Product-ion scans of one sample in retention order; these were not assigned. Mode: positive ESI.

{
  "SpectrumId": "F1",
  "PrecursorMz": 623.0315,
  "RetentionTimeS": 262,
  "mz": [623.032, 558.018, 541.002, 540.007, 478.980, 477.990, 475.996, 457.983, 455.989, 415.976, 413.979, 393.971, 353.957, 351.961, 331.955, 291.941, 289.942, 269.937],
  "intensity": [92, 36, 12, 100, 6, 41, 25, 9, 24, 17, 18, 28, 7, 14, 11, 8, 10, 6]
}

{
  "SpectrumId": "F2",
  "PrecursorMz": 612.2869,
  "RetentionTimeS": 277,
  "mz": [612.290, 610.280, 610.234, 596.290, 595.281, 595.217, 594.290, 578.278, 577.274, 576.266, 540.274, 522.259, 365.316, 272.011, 255.199, 254.003, 251.008, 199.964],
  "intensity": [100, 3, 2, 3, 9, 2, 19, 2, 3, 7, 2, 2, 2, 3, 2, 5, 2, 2]
}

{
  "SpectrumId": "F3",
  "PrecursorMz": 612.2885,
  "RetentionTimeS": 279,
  "mz": [612.288, 596.285, 595.275, 594.497, 594.281, 594.204, 577.246, 576.239, 538.254, 445.029, 341.290, 299.056, 298.152, 256.016, 235.997, 201.164, 199.123, 160.126],
  "intensity": [100, 5, 11, 5, 25, 9, 6, 9, 5, 5, 5, 5, 5, 5, 8, 7, 5, 5]
}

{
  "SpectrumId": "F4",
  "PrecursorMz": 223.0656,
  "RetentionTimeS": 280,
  "mz": [209.043, 209.017, 208.952, 208.030, 207.037, 207.002, 191.006, 190.982, 169.038, 168.007, 140.963, 140.085, 117.068, 107.055],
  "intensity": [24, 40, 20, 31, 100, 26, 25, 24, 21, 26, 21, 21, 21, 22]
}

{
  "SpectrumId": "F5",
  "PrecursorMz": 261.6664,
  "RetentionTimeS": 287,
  "mz": [255.212, 215.182, 201.164, 187.145, 175.148, 173.132, 161.132, 159.120, 147.119, 145.103, 135.120, 133.106, 126.025, 121.104, 109.104, 108.013, 107.084, 95.092],
  "intensity": [22, 9, 10, 12, 11, 17, 35, 17, 18, 12, 11, 14, 100, 11, 10, 13, 11, 11]
}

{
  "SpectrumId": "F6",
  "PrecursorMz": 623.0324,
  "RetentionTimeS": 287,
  "mz": [623.032, 559.020, 558.016, 541.005, 540.005, 478.985, 477.988, 475.995, 457.984, 455.988, 415.971, 413.975, 393.969, 353.957, 351.956, 331.954, 289.944, 287.949],
  "intensity": [100, 5, 29, 10, 92, 5, 38, 21, 5, 22, 13, 15, 21, 5, 8, 12, 7, 5]
}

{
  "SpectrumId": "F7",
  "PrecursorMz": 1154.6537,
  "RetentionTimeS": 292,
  "mz": [1100.611, 1099.608, 1083.572, 1082.590, 1081.609, 1081.511, 602.308, 582.326, 581.330, 580.327, 580.256, 563.318, 562.315, 560.283, 558.335, 540.325, 523.331, 522.319],
  "intensity": [12, 11, 12, 25, 32, 18, 42, 13, 29, 100, 12, 12, 30, 14, 12, 26, 17, 60]
}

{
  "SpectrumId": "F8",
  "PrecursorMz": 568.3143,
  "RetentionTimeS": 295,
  "mz": [563.322, 562.318, 561.284, 560.268, 546.312, 545.310, 544.305, 526.291, 524.320, 523.327, 522.324, 505.316, 504.312, 323.274, 236.056, 201.168, 148.007, 126.025],
  "intensity": [9, 38, 7, 12, 11, 32, 100, 10, 7, 23, 58, 10, 39, 8, 7, 10, 36, 17]
}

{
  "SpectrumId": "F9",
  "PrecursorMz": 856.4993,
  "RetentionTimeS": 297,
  "mz": [602.309, 581.337, 580.331, 563.317, 562.318, 544.304, 541.338, 540.341, 524.329, 523.325, 522.321, 522.227, 505.316, 504.310, 379.310, 264.087, 236.064, 126.027],
  "intensity": [16, 5, 32, 10, 20, 14, 10, 28, 11, 29, 100, 9, 11, 28, 5, 5, 6, 5]
}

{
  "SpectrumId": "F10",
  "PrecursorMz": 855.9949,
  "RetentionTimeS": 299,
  "mz": [602.306, 582.335, 581.334, 580.328, 563.311, 562.318, 558.349, 544.306, 544.276, 541.331, 540.338, 525.342, 524.314, 523.326, 522.323, 504.302, 398.318, 379.291],
  "intensity": [10, 8, 12, 27, 7, 21, 5, 12, 6, 6, 15, 5, 9, 28, 100, 11, 5, 4]
}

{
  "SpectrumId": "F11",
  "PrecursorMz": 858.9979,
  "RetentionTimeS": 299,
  "mz": [603.306, 602.305, 581.322, 580.328, 563.328, 563.280, 562.322, 562.270, 544.294, 541.331, 540.333, 540.258, 524.332, 523.326, 523.258, 522.322, 505.324, 504.309],
  "intensity": [13, 27, 24, 64, 20, 13, 50, 9, 17, 16, 28, 7, 13, 41, 10, 100, 11, 28]
}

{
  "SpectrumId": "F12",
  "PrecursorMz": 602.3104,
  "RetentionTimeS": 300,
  "mz": [602.308, 600.286, 599.278, 596.283, 567.295, 567.238, 566.293, 560.271, 544.312, 342.285, 341.275, 323.282, 298.039, 226.014, 201.179, 201.158, 169.984, 147.119],
  "intensity": [100, 28, 6, 4, 4, 5, 5, 4, 4, 3, 5, 3, 8, 12, 5, 4, 4, 4]
}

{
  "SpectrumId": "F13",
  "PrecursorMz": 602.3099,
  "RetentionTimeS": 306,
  "mz": [602.307, 600.286, 600.209, 598.273, 566.293, 560.247, 430.149, 341.236, 298.037, 235.168, 226.009, 215.176, 203.184, 171.980, 169.990, 149.047, 135.108, 104.103],
  "intensity": [100, 22, 3, 3, 4, 4, 3, 3, 4, 3, 4, 3, 4, 3, 6, 4, 5, 4]
}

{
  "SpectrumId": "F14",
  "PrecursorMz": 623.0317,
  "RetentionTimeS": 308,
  "mz": [623.030, 589.334, 559.023, 558.019, 541.004, 540.006, 477.990, 475.998, 455.988, 415.971, 413.977, 395.965, 393.967, 373.969, 351.964, 331.952, 329.959, 289.944],
  "intensity": [82, 8, 6, 35, 14, 100, 41, 22, 19, 16, 18, 6, 22, 6, 10, 12, 7, 9]
}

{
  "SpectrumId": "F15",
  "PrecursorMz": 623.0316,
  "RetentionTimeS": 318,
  "mz": [623.034, 580.297, 558.018, 541.007, 540.006, 478.979, 477.989, 475.993, 457.987, 455.987, 416.963, 415.974, 413.974, 393.970, 351.957, 331.953, 291.940, 289.941],
  "intensity": [88, 6, 34, 12, 100, 5, 38, 22, 6, 18, 4, 16, 15, 25, 8, 12, 5, 6]
}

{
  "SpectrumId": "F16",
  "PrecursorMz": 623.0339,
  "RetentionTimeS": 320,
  "mz": [623.033, 580.297, 559.019, 558.017, 541.009, 540.007, 477.988, 475.998, 457.980, 455.987, 415.972, 413.975, 393.971, 351.963, 331.952, 329.957, 289.944, 287.945],
  "intensity": [86, 8, 5, 32, 13, 100, 37, 20, 6, 24, 12, 13, 21, 9, 13, 5, 7, 5]
}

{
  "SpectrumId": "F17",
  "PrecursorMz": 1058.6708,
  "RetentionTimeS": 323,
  "mz": [525.336, 524.341, 508.329, 507.334, 506.329, 505.323, 504.314],
  "intensity": [3, 8, 9, 31, 100, 3, 10]
}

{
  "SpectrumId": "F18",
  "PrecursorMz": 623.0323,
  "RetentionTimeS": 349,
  "mz": [623.031, 558.018, 541.004, 540.006, 478.978, 477.990, 475.996, 457.983, 455.984, 444.342, 415.971, 413.971, 411.984, 393.972, 351.961, 331.953, 289.942, 287.947],
  "intensity": [84, 34, 10, 100, 6, 34, 27, 8, 24, 6, 15, 13, 5, 23, 8, 16, 7, 6]
}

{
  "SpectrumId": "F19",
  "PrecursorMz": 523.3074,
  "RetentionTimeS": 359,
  "mz": [444.315, 443.344, 426.333, 425.335, 425.241, 408.330, 407.330, 407.293, 250.111, 201.169, 185.074, 184.074, 161.129, 125.004, 105.116, 104.110, 97.080, 95.087],
  "intensity": [5, 29, 8, 20, 5, 8, 14, 7, 5, 5, 14, 100, 7, 6, 5, 7, 5, 5]
}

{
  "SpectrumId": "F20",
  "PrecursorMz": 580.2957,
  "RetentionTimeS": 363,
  "mz": [580.299, 576.302, 575.285, 560.283, 559.279, 558.286, 558.207, 557.278, 557.174, 541.278, 540.273, 539.270, 521.259, 367.338, 190.952],
  "intensity": [8, 5, 8, 6, 12, 31, 5, 100, 5, 3, 14, 34, 9, 4, 3]
}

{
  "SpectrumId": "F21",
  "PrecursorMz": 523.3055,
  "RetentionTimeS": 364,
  "mz": [443.353, 443.326, 425.339, 407.329, 258.114, 185.079, 184.075, 125.005, 104.112],
  "intensity": [4, 3, 12, 10, 4, 8, 100, 7, 20]
}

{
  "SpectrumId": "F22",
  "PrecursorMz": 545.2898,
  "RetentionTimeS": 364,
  "mz": [545.285, 507.332, 506.320, 485.255, 485.230, 358.176, 340.266, 321.217, 285.221, 283.250, 184.069, 182.026, 175.150, 163.144, 146.983, 144.941, 142.940, 107.091],
  "intensity": [100, 5, 7, 9, 7, 5, 5, 3, 4, 4, 6, 5, 5, 4, 4, 10, 88, 6]
}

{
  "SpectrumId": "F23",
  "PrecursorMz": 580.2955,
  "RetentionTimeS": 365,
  "mz": [580.291, 575.297, 560.254, 559.294, 558.284, 558.210, 557.283, 557.174, 544.295, 541.266, 540.286, 539.274, 521.276, 368.345, 367.309, 204.181, 190.951, 141.017],
  "intensity": [13, 20, 6, 11, 24, 6, 100, 6, 6, 9, 6, 29, 12, 7, 7, 6, 8, 8]
}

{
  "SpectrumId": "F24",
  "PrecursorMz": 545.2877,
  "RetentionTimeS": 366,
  "mz": [545.286, 485.240, 381.302, 369.330, 215.183, 203.189, 203.135, 189.163, 187.152, 184.073, 183.967, 147.124, 146.989, 145.103, 144.932, 142.941, 105.033, 95.094],
  "intensity": [99, 7, 12, 6, 5, 8, 7, 9, 6, 12, 6, 6, 8, 7, 10, 100, 6, 11]
}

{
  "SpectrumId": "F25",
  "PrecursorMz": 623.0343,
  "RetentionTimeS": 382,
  "mz": [623.035, 558.017, 541.010, 540.005, 478.992, 477.988, 475.994, 457.990, 455.989, 415.976, 413.976, 393.968, 352.949, 351.963, 331.955, 311.956, 289.943, 287.945],
  "intensity": [93, 34, 13, 100, 6, 39, 26, 6, 23, 15, 15, 24, 6, 10, 11, 6, 11, 7]
}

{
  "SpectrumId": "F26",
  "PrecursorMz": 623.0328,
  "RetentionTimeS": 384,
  "mz": [623.033, 558.012, 541.008, 540.006, 478.989, 477.989, 475.998, 457.980, 455.987, 415.967, 413.975, 393.974, 353.951, 351.957, 331.953, 289.944, 287.945, 274.933],
  "intensity": [89, 30, 7, 100, 7, 38, 22, 11, 16, 13, 15, 31, 7, 12, 11, 8, 6, 6]
}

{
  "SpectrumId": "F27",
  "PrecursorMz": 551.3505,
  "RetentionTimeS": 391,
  "mz": [551.353, 491.298, 478.335, 352.311, 343.172, 339.215, 329.108, 313.201, 308.227, 216.094, 215.186, 214.914, 185.076, 184.077, 183.985, 171.067, 171.041, 154.068],
  "intensity": [100, 4, 5, 5, 4, 6, 4, 4, 4, 4, 4, 4, 4, 21, 5, 6, 4, 4]
}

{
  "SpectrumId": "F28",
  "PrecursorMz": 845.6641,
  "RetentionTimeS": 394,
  "mz": [443.332, 442.335, 441.332, 427.318, 184.076, 146.981],
  "intensity": [4, 35, 100, 6, 15, 4]
}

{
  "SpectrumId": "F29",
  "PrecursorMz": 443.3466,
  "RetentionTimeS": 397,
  "mz": [443.348, 441.332, 407.251, 385.344, 337.203, 243.208, 225.097, 223.207, 209.196, 201.170, 189.131, 182.084, 167.017, 165.054, 147.096, 137.059, 136.078, 123.045],
  "intensity": [100, 24, 5, 6, 6, 5, 5, 6, 5, 6, 5, 13, 5, 18, 6, 4, 21, 6]
}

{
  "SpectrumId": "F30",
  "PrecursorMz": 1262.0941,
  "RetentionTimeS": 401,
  "mz": [421.362, 404.360, 403.355, 387.353, 386.348, 385.345],
  "intensity": [3, 5, 12, 5, 28, 100]
}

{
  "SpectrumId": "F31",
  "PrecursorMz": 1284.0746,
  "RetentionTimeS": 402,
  "mz": [462.364, 461.360, 445.356, 444.352, 443.347, 442.335, 441.333],
  "intensity": [4, 12, 4, 31, 100, 3, 10]
}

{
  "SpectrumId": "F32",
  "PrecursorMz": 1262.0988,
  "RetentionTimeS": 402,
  "mz": [443.350, 404.359, 403.356, 387.351, 386.346, 385.345],
  "intensity": [3, 5, 12, 4, 28, 100]
}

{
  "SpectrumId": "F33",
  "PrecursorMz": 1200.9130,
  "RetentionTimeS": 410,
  "mz": [806.572, 784.596, 782.556, 781.559, 780.556, 780.410, 723.511, 722.489, 721.472, 598.474, 597.519, 597.476, 184.075, 146.975],
  "intensity": [3, 4, 15, 47, 100, 7, 3, 10, 22, 4, 4, 5, 19, 5]
}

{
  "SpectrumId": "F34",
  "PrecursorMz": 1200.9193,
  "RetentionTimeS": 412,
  "mz": [806.571, 806.529, 804.522, 784.585, 783.541, 782.570, 781.552, 781.470, 781.419, 780.554, 769.563, 768.563, 747.518, 722.455, 721.480, 597.508, 184.079, 146.981],
  "intensity": [14, 7, 5, 9, 6, 22, 43, 13, 5, 100, 6, 10, 7, 9, 35, 8, 26, 5]
}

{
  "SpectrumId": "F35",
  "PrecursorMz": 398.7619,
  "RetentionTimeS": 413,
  "mz": [360.223, 356.224, 355.216, 340.213, 339.208, 338.206, 337.204, 337.146, 335.187, 331.213, 319.191, 311.189, 311.156, 216.990, 184.072, 164.022, 163.020, 125.000],
  "intensity": [8, 10, 18, 7, 10, 22, 100, 13, 9, 16, 23, 9, 7, 8, 12, 8, 18, 13]
}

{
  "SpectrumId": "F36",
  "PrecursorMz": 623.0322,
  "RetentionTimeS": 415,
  "mz": [623.034, 558.023, 541.003, 540.006, 539.925, 477.983, 475.989, 455.989, 415.974, 413.982, 393.970, 351.959, 331.957, 329.953, 290.923, 289.944, 287.946, 125.996],
  "intensity": [72, 32, 9, 100, 8, 30, 18, 21, 20, 13, 18, 9, 22, 7, 8, 12, 9, 8]
}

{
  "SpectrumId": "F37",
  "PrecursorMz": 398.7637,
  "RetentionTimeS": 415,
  "mz": [355.216, 341.192, 340.197, 339.216, 338.200, 337.204, 337.128, 335.166, 331.220, 329.191, 319.197, 311.184, 255.212, 215.182, 184.077, 181.026, 163.019, 135.115],
  "intensity": [19, 6, 6, 11, 23, 100, 7, 7, 8, 6, 20, 6, 7, 8, 28, 6, 23, 7]
}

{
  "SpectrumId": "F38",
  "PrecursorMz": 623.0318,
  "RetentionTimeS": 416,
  "mz": [623.033, 558.019, 541.002, 540.009, 477.993, 475.992, 457.982, 455.975, 415.968, 413.984, 393.968, 351.959, 333.949, 331.958, 287.952, 245.937, 204.977, 184.076],
  "intensity": [94, 36, 14, 100, 41, 23, 10, 14, 13, 14, 25, 14, 7, 13, 9, 8, 7, 10]
}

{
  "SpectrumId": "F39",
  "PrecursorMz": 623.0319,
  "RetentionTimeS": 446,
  "mz": [623.034, 558.019, 541.008, 540.010, 477.991, 475.995, 457.973, 455.987, 415.973, 413.976, 393.966, 373.961, 353.955, 351.944, 331.945, 289.944, 288.936, 287.947],
  "intensity": [100, 30, 9, 97, 39, 26, 9, 20, 14, 14, 19, 8, 8, 8, 14, 12, 7, 8]
}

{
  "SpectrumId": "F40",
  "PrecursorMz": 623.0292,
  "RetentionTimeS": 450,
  "mz": [623.029, 558.020, 541.014, 540.996, 540.001, 477.990, 475.999, 457.975, 455.990, 415.975, 413.977, 395.972, 393.966, 351.954, 331.954, 290.929, 287.950, 184.075],
  "intensity": [100, 33, 11, 10, 85, 48, 19, 11, 22, 12, 12, 9, 21, 13, 21, 8, 9, 7]
}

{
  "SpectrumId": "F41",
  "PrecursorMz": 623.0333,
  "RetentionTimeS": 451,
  "mz": [623.030, 558.016, 541.015, 540.004, 477.991, 475.991, 457.980, 455.986, 415.976, 413.977, 395.976, 393.970, 373.971, 351.958, 331.954, 289.939, 287.949, 269.933],
  "intensity": [86, 37, 14, 100, 41, 24, 7, 24, 14, 15, 9, 26, 7, 12, 21, 7, 9, 7]
}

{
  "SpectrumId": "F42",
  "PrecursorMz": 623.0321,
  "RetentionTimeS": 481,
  "mz": [623.028, 558.018, 541.016, 540.006, 477.991, 476.003, 456.987, 455.984, 415.967, 413.970, 393.964, 373.959, 371.957, 351.965, 333.952, 331.951, 291.910, 289.950],
  "intensity": [100, 44, 12, 98, 48, 20, 10, 18, 15, 18, 28, 9, 8, 9, 10, 18, 9, 8]
}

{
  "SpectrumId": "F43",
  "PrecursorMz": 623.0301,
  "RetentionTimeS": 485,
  "mz": [623.029, 558.013, 541.011, 540.005, 477.990, 475.987, 457.981, 455.986, 416.966, 415.975, 413.978, 393.965, 371.954, 351.984, 351.952, 331.958, 291.949, 289.945],
  "intensity": [94, 37, 22, 100, 42, 24, 12, 18, 7, 13, 21, 29, 8, 9, 14, 13, 7, 17]
}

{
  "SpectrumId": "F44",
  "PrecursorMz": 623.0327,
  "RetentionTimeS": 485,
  "mz": [623.033, 558.023, 541.023, 540.006, 539.923, 477.992, 475.993, 457.994, 455.986, 415.969, 413.981, 411.987, 393.975, 353.951, 351.954, 331.949, 289.943, 248.986],
  "intensity": [68, 30, 13, 100, 9, 38, 22, 12, 18, 8, 10, 8, 19, 7, 13, 13, 8, 6]
}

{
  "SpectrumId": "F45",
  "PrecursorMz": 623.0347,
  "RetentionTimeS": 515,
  "mz": [623.034, 558.008, 540.993, 540.007, 478.987, 477.990, 475.997, 457.991, 456.999, 455.981, 415.964, 413.979, 393.971, 351.951, 333.949, 331.952, 289.947, 247.943],
  "intensity": [84, 33, 9, 100, 10, 20, 17, 7, 6, 14, 12, 17, 18, 10, 9, 17, 7, 7]
}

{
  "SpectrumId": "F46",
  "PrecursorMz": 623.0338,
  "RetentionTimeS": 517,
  "mz": [623.037, 558.022, 541.012, 540.008, 539.929, 477.990, 475.990, 457.988, 455.981, 415.975, 413.978, 411.981, 393.967, 353.952, 351.965, 331.953, 311.950, 125.995],
  "intensity": [98, 45, 24, 100, 19, 69, 21, 12, 28, 25, 21, 11, 29, 15, 11, 18, 12, 13]
}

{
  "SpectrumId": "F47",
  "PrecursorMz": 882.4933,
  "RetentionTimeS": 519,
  "mz": [882.496, 577.514, 307.983, 306.982, 305.981, 305.892, 303.990, 184.074, 146.985, 104.112],
  "intensity": [18, 4, 5, 13, 100, 4, 5, 8, 3, 4]
}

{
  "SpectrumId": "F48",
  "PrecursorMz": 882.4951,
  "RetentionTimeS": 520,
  "mz": [882.489, 782.586, 577.521, 307.985, 307.957, 306.982, 305.981, 303.988, 184.075, 104.109],
  "intensity": [14, 3, 3, 5, 4, 20, 100, 6, 4, 10]
}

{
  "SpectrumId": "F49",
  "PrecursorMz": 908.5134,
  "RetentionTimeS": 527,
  "mz": [908.516, 783.554, 782.567, 724.477, 723.488, 603.540, 599.448, 577.538, 564.253, 307.973, 306.976, 306.949, 305.979, 305.909, 184.067, 146.986, 104.111],
  "intensity": [18, 12, 10, 4, 4, 4, 7, 4, 4, 8, 6, 4, 100, 5, 7, 12, 5]
}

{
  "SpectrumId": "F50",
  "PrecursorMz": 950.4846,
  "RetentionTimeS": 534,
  "mz": [808.560, 784.572, 783.568, 783.507, 782.575, 782.472, 749.511, 724.496, 723.476, 600.498, 599.493, 599.414, 578.501, 577.512, 184.075, 184.055, 164.990, 146.983],
  "intensity": [8, 8, 36, 9, 100, 23, 9, 18, 31, 15, 36, 7, 12, 17, 25, 11, 7, 65]
}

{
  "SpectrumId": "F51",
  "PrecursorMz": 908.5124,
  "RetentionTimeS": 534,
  "mz": [908.512, 783.554, 782.565, 782.482, 723.467, 599.505, 599.460, 307.981, 306.981, 305.981, 303.979, 265.259, 264.914, 184.072, 146.984, 140.078, 110.105, 109.108],
  "intensity": [10, 6, 17, 5, 8, 6, 4, 4, 9, 100, 9, 3, 3, 7, 13, 4, 4, 3]
}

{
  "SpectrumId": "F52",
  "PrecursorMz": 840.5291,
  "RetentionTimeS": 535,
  "mz": [837.631, 783.581, 783.523, 782.567, 723.498, 600.488, 599.496, 577.524, 186.082, 185.073, 184.075, 146.985],
  "intensity": [4, 10, 4, 17, 9, 5, 9, 7, 3, 11, 100, 18]
}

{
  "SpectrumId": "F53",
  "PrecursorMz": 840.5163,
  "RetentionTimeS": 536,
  "mz": [783.569, 783.519, 782.562, 723.488, 599.499, 577.499, 185.073, 184.075, 146.984],
  "intensity": [5, 4, 15, 9, 14, 4, 6, 100, 21]
}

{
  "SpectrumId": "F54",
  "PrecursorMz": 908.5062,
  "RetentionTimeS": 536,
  "mz": [908.518, 785.551, 784.583, 783.575, 782.570, 723.508, 723.434, 599.495, 577.509, 307.979, 306.987, 306.912, 305.980, 303.981, 289.989, 246.903, 189.004, 146.984],
  "intensity": [13, 5, 10, 18, 25, 11, 6, 17, 4, 5, 21, 4, 100, 12, 8, 8, 4, 11]
}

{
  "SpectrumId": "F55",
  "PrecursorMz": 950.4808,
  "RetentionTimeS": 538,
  "mz": [808.591, 784.575, 783.572, 783.494, 782.567, 724.498, 723.496, 723.419, 625.518, 603.521, 600.505, 599.491, 577.519, 305.981, 184.076, 164.995, 147.992, 146.984],
  "intensity": [10, 15, 40, 13, 100, 22, 34, 9, 13, 8, 16, 26, 21, 12, 21, 9, 7, 71]
}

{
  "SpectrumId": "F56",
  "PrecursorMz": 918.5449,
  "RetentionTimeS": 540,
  "mz": [785.566, 784.571, 783.570, 783.450, 782.566, 725.489, 724.500, 724.438, 723.490, 723.398, 600.500, 599.498, 578.515, 577.513, 188.019, 164.997, 147.990, 146.986],
  "intensity": [4, 10, 50, 4, 100, 6, 15, 5, 61, 5, 15, 33, 4, 12, 4, 6, 4, 50]
}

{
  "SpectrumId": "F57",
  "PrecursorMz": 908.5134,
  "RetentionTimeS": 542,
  "mz": [908.508, 784.588, 783.543, 782.564, 782.501, 782.364, 723.508, 626.257, 599.494, 307.976, 306.979, 305.980, 289.975, 246.907, 184.074, 164.992, 146.985, 104.112],
  "intensity": [9, 5, 7, 27, 7, 4, 7, 6, 14, 9, 16, 100, 8, 5, 7, 6, 13, 6]
}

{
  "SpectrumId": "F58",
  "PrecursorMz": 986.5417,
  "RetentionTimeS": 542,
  "mz": [809.572, 784.558, 783.571, 782.559, 724.479, 723.492, 644.425, 600.514, 599.502, 599.368, 577.520, 405.859, 282.997, 206.052, 184.075, 146.984, 146.953],
  "intensity": [6, 14, 43, 100, 9, 35, 4, 9, 22, 6, 9, 4, 4, 6, 10, 31, 6]
}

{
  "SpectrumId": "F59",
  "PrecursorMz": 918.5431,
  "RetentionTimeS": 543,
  "mz": [808.580, 784.554, 783.576, 783.486, 782.565, 782.486, 782.393, 725.493, 724.499, 723.494, 723.359, 600.481, 599.494, 577.525, 184.080, 164.998, 147.986, 146.984],
  "intensity": [7, 14, 60, 10, 100, 30, 8, 7, 27, 47, 9, 16, 38, 25, 10, 14, 6, 82]
}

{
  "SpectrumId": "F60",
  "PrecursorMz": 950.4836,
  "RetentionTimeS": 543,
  "mz": [808.577, 784.561, 783.568, 782.567, 749.512, 724.509, 724.459, 723.497, 600.512, 599.487, 599.422, 578.522, 577.516, 305.980, 184.063, 164.989, 146.984, 146.949],
  "intensity": [10, 15, 49, 100, 7, 15, 11, 34, 17, 39, 11, 9, 20, 12, 17, 7, 85, 7]
}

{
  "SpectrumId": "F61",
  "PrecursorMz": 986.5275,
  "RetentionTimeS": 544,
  "mz": [851.522, 850.553, 785.606, 784.591, 783.579, 783.450, 782.566, 750.516, 724.484, 723.484, 723.412, 600.508, 600.436, 599.495, 577.528, 406.901, 184.073, 146.983],
  "intensity": [5, 5, 6, 5, 42, 6, 100, 6, 9, 26, 6, 11, 8, 20, 8, 7, 16, 18]
}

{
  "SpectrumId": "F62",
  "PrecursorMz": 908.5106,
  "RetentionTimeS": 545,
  "mz": [808.580, 784.541, 783.557, 783.506, 782.567, 724.480, 723.502, 600.488, 599.493, 578.486, 577.507, 306.966, 305.980, 305.906, 303.983, 164.997, 146.986, 104.111],
  "intensity": [8, 4, 17, 5, 31, 6, 12, 6, 22, 5, 5, 11, 100, 5, 13, 7, 44, 8]
}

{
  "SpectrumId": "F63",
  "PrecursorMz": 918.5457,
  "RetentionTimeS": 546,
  "mz": [784.551, 783.568, 782.564, 782.353, 782.270, 725.469, 724.496, 723.496, 723.406, 723.324, 601.474, 600.501, 599.497, 599.425, 578.499, 577.511, 467.241, 146.983],
  "intensity": [15, 41, 100, 5, 8, 6, 18, 34, 11, 5, 8, 15, 59, 5, 6, 22, 7, 83]
}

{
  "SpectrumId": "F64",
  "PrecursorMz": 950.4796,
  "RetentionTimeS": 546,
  "mz": [809.587, 808.591, 783.568, 783.468, 782.564, 782.433, 782.320, 724.503, 724.441, 723.498, 627.542, 600.517, 599.509, 599.419, 577.513, 577.458, 184.071, 146.983],
  "intensity": [12, 15, 53, 12, 100, 10, 8, 35, 11, 56, 8, 14, 39, 8, 25, 8, 31, 96]
}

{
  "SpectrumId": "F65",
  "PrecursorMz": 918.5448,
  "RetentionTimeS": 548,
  "mz": [809.618, 784.582, 784.533, 783.570, 782.565, 782.428, 782.388, 724.495, 724.451, 723.486, 601.499, 600.505, 599.502, 578.524, 577.521, 467.252, 164.996, 146.985],
  "intensity": [4, 14, 5, 41, 100, 4, 5, 18, 7, 39, 4, 20, 42, 9, 14, 3, 5, 59]
}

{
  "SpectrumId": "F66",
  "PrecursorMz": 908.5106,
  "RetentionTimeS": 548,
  "mz": [908.509, 784.556, 783.569, 782.575, 724.469, 723.491, 692.499, 603.537, 600.501, 599.512, 577.522, 467.251, 306.979, 305.981, 279.213, 174.976, 146.985, 104.112],
  "intensity": [15, 6, 11, 30, 9, 14, 5, 5, 9, 8, 5, 5, 25, 100, 6, 5, 35, 5]
}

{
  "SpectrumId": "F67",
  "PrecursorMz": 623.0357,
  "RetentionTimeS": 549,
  "mz": [558.013, 541.002, 540.005, 477.988, 475.991, 457.974, 455.985, 415.981, 413.935, 393.976, 391.958, 354.947, 351.968, 331.950, 329.960, 311.947, 289.943, 125.994],
  "intensity": [43, 18, 100, 45, 35, 14, 38, 14, 12, 20, 12, 12, 14, 18, 14, 12, 29, 12]
}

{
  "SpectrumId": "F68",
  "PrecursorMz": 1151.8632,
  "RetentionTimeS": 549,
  "mz": [882.518, 876.558, 850.558, 809.596, 808.564, 785.557, 784.572, 783.575, 783.471, 783.396, 782.561, 761.586, 760.582, 760.486, 724.484, 723.492, 226.961, 184.075],
  "intensity": [7, 7, 16, 16, 8, 7, 22, 58, 8, 7, 100, 37, 46, 10, 8, 10, 8, 100]
}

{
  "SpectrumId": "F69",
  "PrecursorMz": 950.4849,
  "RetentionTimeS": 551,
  "mz": [808.591, 808.555, 784.578, 783.578, 782.573, 782.440, 724.534, 724.484, 723.495, 601.494, 600.506, 600.467, 599.504, 578.519, 577.532, 468.255, 184.076, 146.982],
  "intensity": [10, 8, 18, 46, 100, 12, 9, 20, 65, 10, 27, 15, 51, 9, 17, 9, 21, 81]
}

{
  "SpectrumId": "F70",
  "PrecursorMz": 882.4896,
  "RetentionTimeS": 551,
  "mz": [882.497, 782.566, 723.481, 599.507, 307.982, 306.983, 305.983, 303.990, 146.987, 104.113],
  "intensity": [12, 7, 4, 4, 3, 13, 100, 5, 8, 5]
}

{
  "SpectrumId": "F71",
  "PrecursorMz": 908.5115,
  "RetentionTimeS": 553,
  "mz": [908.520, 808.592, 784.544, 783.575, 783.509, 782.563, 782.401, 724.499, 723.507, 723.465, 600.500, 599.490, 599.447, 577.518, 306.984, 305.979, 164.988, 146.982],
  "intensity": [21, 9, 9, 16, 13, 42, 7, 14, 20, 12, 10, 11, 7, 11, 16, 100, 7, 40]
}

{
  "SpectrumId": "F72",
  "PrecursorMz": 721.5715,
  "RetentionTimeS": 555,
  "mz": [721.574, 718.529, 280.910, 124.943, 123.127, 123.029],
  "intensity": [100, 5, 5, 5, 6, 5]
}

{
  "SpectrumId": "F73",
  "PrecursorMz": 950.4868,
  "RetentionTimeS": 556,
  "mz": [809.588, 808.590, 808.538, 784.583, 783.567, 782.573, 724.493, 723.496, 625.526, 600.508, 599.501, 578.524, 578.459, 577.517, 239.219, 184.066, 164.993, 146.985],
  "intensity": [8, 6, 6, 7, 36, 100, 27, 37, 6, 13, 36, 6, 6, 14, 7, 12, 14, 76]
}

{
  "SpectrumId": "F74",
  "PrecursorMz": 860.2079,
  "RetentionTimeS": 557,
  "mz": [860.209, 858.596, 858.209, 857.208, 856.988, 856.926, 856.771, 856.196, 800.530, 799.527, 797.514, 722.582, 676.530, 675.509, 673.489, 283.986, 283.944, 146.985],
  "intensity": [24, 9, 89, 100, 6, 6, 7, 42, 7, 8, 6, 6, 10, 8, 10, 5, 5, 22]
}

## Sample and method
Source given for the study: animalia
Instrument: maXis
Preparation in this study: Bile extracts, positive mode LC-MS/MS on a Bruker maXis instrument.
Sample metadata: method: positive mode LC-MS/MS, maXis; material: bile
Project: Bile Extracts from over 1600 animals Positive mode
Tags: Bile Acids, Animals, Bile Salts
Accession: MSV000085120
